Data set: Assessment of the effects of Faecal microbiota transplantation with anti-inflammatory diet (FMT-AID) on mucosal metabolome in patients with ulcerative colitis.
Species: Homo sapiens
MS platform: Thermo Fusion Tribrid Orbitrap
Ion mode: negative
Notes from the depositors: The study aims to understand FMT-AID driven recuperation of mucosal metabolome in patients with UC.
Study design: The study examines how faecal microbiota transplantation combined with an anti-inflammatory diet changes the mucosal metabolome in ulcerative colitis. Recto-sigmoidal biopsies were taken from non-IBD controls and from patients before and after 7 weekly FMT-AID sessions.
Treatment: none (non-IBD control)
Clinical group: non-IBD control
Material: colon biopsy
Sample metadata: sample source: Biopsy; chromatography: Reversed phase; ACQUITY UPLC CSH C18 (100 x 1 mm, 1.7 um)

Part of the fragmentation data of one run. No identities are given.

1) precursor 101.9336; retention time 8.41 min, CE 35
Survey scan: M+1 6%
51.268 : 734; 54.208 : 738; 60.512 : 740; 60.616 : 731; 62.020 : 770; 64.691 : 675; 76.970 : 700; 81.322 : 1000; 88.742 : 874; 95.383 : 744

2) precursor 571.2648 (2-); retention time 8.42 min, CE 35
55.627 : 62; 69.214 : 69; 77.364 : 76; 96.009 : 732; 114.019 : 69; 115.087 : 257; 124.040 : 66; 130.087 : 173; 141.103 : 64; 173.534 : 184; 173.544 : 162; 173.997 : 66; 201.124 : 69; 212.104 : 1000; 225.254 : 63; 344.199 : 63; 866.199 : 67; 952.400 : 82

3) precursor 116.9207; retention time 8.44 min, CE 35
73.029 : 52; 99.925 : 1000; 100.926 : 27

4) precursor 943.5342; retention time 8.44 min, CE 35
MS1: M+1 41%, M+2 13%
127.052 : 800; 134.993 : 934; 144.001 : 801; 210.082 : 784; 277.076 : 857; 378.078 : 1000; 455.694 : 808; 627.079 : 911; 806.684 : 995

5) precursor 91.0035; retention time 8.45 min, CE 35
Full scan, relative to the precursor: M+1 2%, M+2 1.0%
52.375 : 739; 53.455 : 729; 54.088 : 1000; 57.556 : 875; 60.991 : 799; 62.074 : 744; 67.732 : 809; 71.373 : 755; 77.236 : 700; 77.843 : 867; 88.592 : 776

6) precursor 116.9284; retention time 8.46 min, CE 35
73.029 : 46; 99.925 : 1000; 100.925 : 43; 116.928 : 843

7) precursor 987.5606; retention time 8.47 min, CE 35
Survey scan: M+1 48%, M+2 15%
313.217 : 1000; 319.973 : 851; 331.885 : 844; 382.033 : 940; 439.103 : 842; 456.051 : 881; 564.962 : 891; 593.177 : 981; 706.118 : 979

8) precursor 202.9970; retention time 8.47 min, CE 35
69.973 : 190; 79.957 : 418; 107.037 : 236; 165.875 : 191; 170.999 : 1000; 171.103 : 914

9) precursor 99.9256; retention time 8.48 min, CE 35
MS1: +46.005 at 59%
62.032 : 628; 91.095 : 759; 99.925 : 1000

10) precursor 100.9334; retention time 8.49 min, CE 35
76.947 : 216; 83.931 : 466; 89.107 : 175; 100.933 : 1000

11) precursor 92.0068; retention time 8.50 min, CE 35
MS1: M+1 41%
50.572 : 739; 52.582 : 731; 58.695 : 770; 61.327 : 787; 66.031 : 1000; 67.490 : 921; 82.047 : 834; 86.640 : 888

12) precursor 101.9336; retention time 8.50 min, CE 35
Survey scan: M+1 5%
56.129 : 849; 70.829 : 954; 80.909 : 896; 86.768 : 852; 87.526 : 1000; 96.290 : 825

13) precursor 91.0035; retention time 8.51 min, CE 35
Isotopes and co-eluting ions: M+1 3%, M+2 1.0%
51.074 : 909; 58.836 : 978; 66.720 : 978; 67.655 : 968; 69.465 : 960; 84.848 : 1000

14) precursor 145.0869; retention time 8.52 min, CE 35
83.931 : 32; 99.081 : 89; 99.925 : 88; 100.933 : 1000; 101.933 : 26; 115.921 : 21; 145.087 : 35

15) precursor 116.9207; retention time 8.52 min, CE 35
73.029 : 43; 99.925 : 1000; 100.926 : 26

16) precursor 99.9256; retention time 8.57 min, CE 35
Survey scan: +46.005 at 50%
52.595 : 678; 59.489 : 516; 60.310 : 588; 65.559 : 533; 76.585 : 578; 85.058 : 530; 86.439 : 707; 94.737 : 609; 99.925 : 1000

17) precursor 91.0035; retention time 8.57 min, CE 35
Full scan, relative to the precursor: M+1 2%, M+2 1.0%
50.017 : 882; 50.820 : 961; 52.633 : 954; 54.748 : 806; 59.466 : 1000; 70.340 : 953; 72.582 : 921; 74.540 : 809; 83.280 : 852

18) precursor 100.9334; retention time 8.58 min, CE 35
59.437 : 161; 61.279 : 160; 63.275 : 162; 68.208 : 153; 83.931 : 378; 100.933 : 1000

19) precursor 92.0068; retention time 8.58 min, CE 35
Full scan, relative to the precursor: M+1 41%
64.584 : 949; 76.043 : 1000

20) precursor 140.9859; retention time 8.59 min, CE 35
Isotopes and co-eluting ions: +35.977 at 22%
59.043 : 580; 76.970 : 1000; 98.993 : 714; 102.879 : 676

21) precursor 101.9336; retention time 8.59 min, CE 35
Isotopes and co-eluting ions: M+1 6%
64.018 : 958; 65.709 : 1000; 67.544 : 979; 96.142 : 941; 99.604 : 990

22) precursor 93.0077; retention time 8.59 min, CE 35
57.065 : 1000; 59.722 : 746; 65.851 : 702; 65.890 : 907; 74.894 : 829; 78.232 : 802; 89.128 : 786; 89.241 : 872

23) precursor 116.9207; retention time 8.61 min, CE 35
73.029 : 35; 99.925 : 1000; 100.926 : 36

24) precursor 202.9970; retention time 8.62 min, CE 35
71.083 : 171; 79.957 : 269; 90.923 : 163; 107.037 : 283; 122.850 : 171; 168.895 : 180; 170.999 : 1000

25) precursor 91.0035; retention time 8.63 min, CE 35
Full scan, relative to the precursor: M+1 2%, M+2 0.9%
52.045 : 839; 60.558 : 1000; 64.165 : 879; 68.174 : 999; 69.483 : 958; 84.639 : 834

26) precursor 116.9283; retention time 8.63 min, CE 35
73.029 : 40; 99.925 : 1000; 100.926 : 28; 116.928 : 804

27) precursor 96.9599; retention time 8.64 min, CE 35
54.990 : 10; 78.959 : 243; 79.957 : 502; 96.960 : 1000

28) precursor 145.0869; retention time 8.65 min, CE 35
83.930 : 45; 99.081 : 22; 99.925 : 125; 100.933 : 1000; 101.933 : 31; 115.920 : 22; 116.928 : 33

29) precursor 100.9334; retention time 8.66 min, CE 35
59.068 : 173; 70.886 : 203; 83.931 : 395; 100.933 : 1000

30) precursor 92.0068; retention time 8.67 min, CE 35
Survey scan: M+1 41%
61.073 : 1000; 62.001 : 958; 66.984 : 959

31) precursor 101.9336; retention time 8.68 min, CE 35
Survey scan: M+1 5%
65.005 : 1000; 85.989 : 998; 86.872 : 960

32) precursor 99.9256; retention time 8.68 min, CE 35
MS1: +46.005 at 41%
59.693 : 823; 71.606 : 913; 72.532 : 800; 73.322 : 816; 74.597 : 883; 87.052 : 1000; 92.502 : 894

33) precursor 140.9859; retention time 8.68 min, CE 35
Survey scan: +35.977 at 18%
52.290 : 794; 52.475 : 790; 60.151 : 809; 66.174 : 933; 78.184 : 966; 90.952 : 861; 110.131 : 945; 114.905 : 960; 119.215 : 1000; 126.595 : 930

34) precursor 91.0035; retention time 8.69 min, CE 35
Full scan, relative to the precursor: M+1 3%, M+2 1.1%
50.160 : 895; 56.849 : 938; 57.066 : 842; 58.189 : 874; 61.440 : 996; 64.385 : 928; 67.442 : 1000; 82.436 : 917

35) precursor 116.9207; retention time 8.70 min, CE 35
73.029 : 43; 99.925 : 1000; 100.926 : 33

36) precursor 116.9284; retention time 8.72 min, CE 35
73.029 : 43; 99.925 : 1000; 100.926 : 39; 116.928 : 775

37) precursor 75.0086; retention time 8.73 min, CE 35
51.176 : 129; 55.468 : 129; 55.543 : 127; 65.794 : 149; 70.169 : 119; 75.008 : 1000

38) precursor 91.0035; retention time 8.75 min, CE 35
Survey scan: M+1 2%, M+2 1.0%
54.101 : 978; 55.957 : 980; 59.056 : 915; 67.881 : 804; 74.630 : 860; 86.217 : 1000

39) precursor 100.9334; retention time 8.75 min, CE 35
61.137 : 198; 66.771 : 164; 79.761 : 186; 82.169 : 175; 83.931 : 284; 85.610 : 157; 100.933 : 1000

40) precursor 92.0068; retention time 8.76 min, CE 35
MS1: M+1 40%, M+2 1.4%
50.433 : 975; 60.573 : 1000; 63.654 : 931; 75.002 : 866; 89.295 : 847

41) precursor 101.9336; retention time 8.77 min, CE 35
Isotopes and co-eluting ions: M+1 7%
71.813 : 1000; 72.432 : 918; 77.638 : 909; 86.121 : 948

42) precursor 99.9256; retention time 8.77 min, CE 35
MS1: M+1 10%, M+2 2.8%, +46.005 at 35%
57.755 : 954; 61.336 : 885; 62.152 : 933; 63.657 : 945; 64.939 : 1000; 76.614 : 984; 81.146 : 952

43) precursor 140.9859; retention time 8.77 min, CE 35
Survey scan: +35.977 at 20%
51.829 : 838; 52.582 : 938; 56.451 : 795; 58.890 : 848; 67.701 : 937; 69.519 : 1000; 74.576 : 941; 83.690 : 896; 84.464 : 833; 93.452 : 943

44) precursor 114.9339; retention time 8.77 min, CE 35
64.884 : 129; 65.019 : 135; 71.050 : 177; 71.090 : 165; 76.063 : 129; 89.032 : 159; 97.931 : 1000; 112.972 : 149; 114.934 : 855

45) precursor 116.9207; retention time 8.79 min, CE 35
73.029 : 45; 99.925 : 1000; 100.926 : 29

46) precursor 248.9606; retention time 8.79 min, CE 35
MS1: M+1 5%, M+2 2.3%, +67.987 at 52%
75.962 : 33; 77.032 : 32; 79.957 : 73; 112.985 : 1000; 124.096 : 39; 136.910 : 42; 209.063 : 37; 222.184 : 38; 222.777 : 38

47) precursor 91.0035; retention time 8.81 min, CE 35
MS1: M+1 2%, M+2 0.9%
54.306 : 977; 57.610 : 929; 61.860 : 922; 63.069 : 825; 63.487 : 954; 72.155 : 1000

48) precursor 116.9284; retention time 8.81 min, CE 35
73.029 : 53; 99.925 : 1000; 100.926 : 30; 116.928 : 806

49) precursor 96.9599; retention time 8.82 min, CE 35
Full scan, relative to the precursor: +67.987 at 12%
71.041 : 14; 78.959 : 249; 79.957 : 464; 96.960 : 1000

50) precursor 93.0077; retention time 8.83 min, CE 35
62.178 : 1000; 63.749 : 864; 65.657 : 922; 69.660 : 878

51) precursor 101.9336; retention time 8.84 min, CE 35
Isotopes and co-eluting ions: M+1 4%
56.106 : 913; 58.280 : 840; 61.863 : 835; 69.186 : 840; 90.338 : 1000

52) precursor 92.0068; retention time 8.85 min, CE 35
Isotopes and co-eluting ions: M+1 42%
51.110 : 882; 51.547 : 840; 62.241 : 884; 67.099 : 1000; 72.246 : 840

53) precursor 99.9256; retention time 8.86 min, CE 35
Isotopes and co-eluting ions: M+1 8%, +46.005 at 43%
64.013 : 1000; 77.981 : 961; 87.268 : 958; 95.973 : 793

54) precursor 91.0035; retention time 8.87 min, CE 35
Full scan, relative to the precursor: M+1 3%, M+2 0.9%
51.368 : 860; 56.088 : 1000; 60.784 : 908; 68.106 : 837

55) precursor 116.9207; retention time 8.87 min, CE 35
73.029 : 35; 99.925 : 1000; 100.926 : 30

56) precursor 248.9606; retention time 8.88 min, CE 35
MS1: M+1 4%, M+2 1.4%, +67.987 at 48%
68.995 : 491; 79.957 : 35; 93.120 : 36; 93.967 : 35; 96.960 : 45; 112.985 : 1000; 117.033 : 36; 130.157 : 36; 139.176 : 31; 180.912 : 33; 201.197 : 36; 235.198 : 42; 237.862 : 34

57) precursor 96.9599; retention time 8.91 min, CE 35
64.962 : 17; 78.959 : 271; 79.957 : 489; 96.960 : 1000

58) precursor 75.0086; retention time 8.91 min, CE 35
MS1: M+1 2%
60.973 : 180; 75.008 : 1000

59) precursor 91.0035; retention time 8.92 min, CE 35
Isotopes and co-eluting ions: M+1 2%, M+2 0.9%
50.022 : 973; 53.820 : 963; 55.850 : 888; 64.413 : 883; 67.163 : 1000; 73.837 : 945; 80.682 : 911

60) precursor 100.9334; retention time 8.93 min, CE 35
57.034 : 168; 83.931 : 371; 100.933 : 1000

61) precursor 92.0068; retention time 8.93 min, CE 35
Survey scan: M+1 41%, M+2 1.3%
59.484 : 929; 63.071 : 1000; 69.958 : 976; 70.136 : 877

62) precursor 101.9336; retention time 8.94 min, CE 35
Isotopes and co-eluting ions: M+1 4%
51.537 : 1000; 60.939 : 889; 67.040 : 910

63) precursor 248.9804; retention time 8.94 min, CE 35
68.995 : 533; 112.985 : 1000; 169.065 : 46; 224.839 : 37

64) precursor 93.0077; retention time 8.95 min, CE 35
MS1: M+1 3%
52.487 : 1000; 54.765 : 866; 64.617 : 856

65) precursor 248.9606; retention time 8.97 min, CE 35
51.040 : 39; 68.995 : 347; 83.993 : 33; 87.113 : 39; 91.872 : 37; 96.960 : 54; 112.985 : 1000; 144.108 : 39; 157.133 : 42

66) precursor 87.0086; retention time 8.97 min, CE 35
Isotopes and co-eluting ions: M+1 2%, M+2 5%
52.588 : 500; 57.038 : 480; 67.227 : 439; 73.534 : 475; 75.380 : 485; 87.009 : 1000

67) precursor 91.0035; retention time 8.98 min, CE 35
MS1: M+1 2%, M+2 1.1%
52.014 : 938; 67.167 : 1000; 70.474 : 987; 72.650 : 941; 87.843 : 816

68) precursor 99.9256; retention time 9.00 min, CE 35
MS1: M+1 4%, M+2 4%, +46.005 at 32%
51.552 : 480; 52.264 : 474; 58.372 : 494; 64.359 : 464; 67.825 : 480; 68.739 : 583; 75.474 : 486; 85.109 : 478; 99.926 : 1000

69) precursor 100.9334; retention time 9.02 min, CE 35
52.277 : 158; 53.757 : 142; 62.486 : 138; 83.931 : 434; 100.933 : 1000

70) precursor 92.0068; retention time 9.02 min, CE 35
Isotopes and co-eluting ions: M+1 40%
55.543 : 1000; 64.605 : 991; 69.705 : 861; 84.875 : 876

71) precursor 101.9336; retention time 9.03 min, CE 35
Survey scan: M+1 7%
51.824 : 734; 55.138 : 695; 57.139 : 656; 63.463 : 636; 64.228 : 652; 83.931 : 1000; 87.105 : 791; 90.524 : 688

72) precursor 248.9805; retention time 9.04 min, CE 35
68.995 : 182; 75.037 : 49; 79.957 : 72; 96.960 : 52; 112.985 : 1000; 149.945 : 53; 149.952 : 44; 149.968 : 55; 149.975 : 97; 149.983 : 122; 149.991 : 85; 149.999 : 56; 150.008 : 60; 159.983 : 42; 195.879 : 43; 227.986 : 42; 235.154 : 46; 238.850 : 46

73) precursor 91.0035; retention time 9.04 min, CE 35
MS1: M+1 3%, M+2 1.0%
50.301 : 1000; 58.319 : 779; 58.428 : 776; 60.899 : 787; 62.158 : 720; 68.469 : 758

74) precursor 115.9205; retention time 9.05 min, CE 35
54.014 : 25; 83.930 : 51; 99.925 : 1000; 115.920 : 853
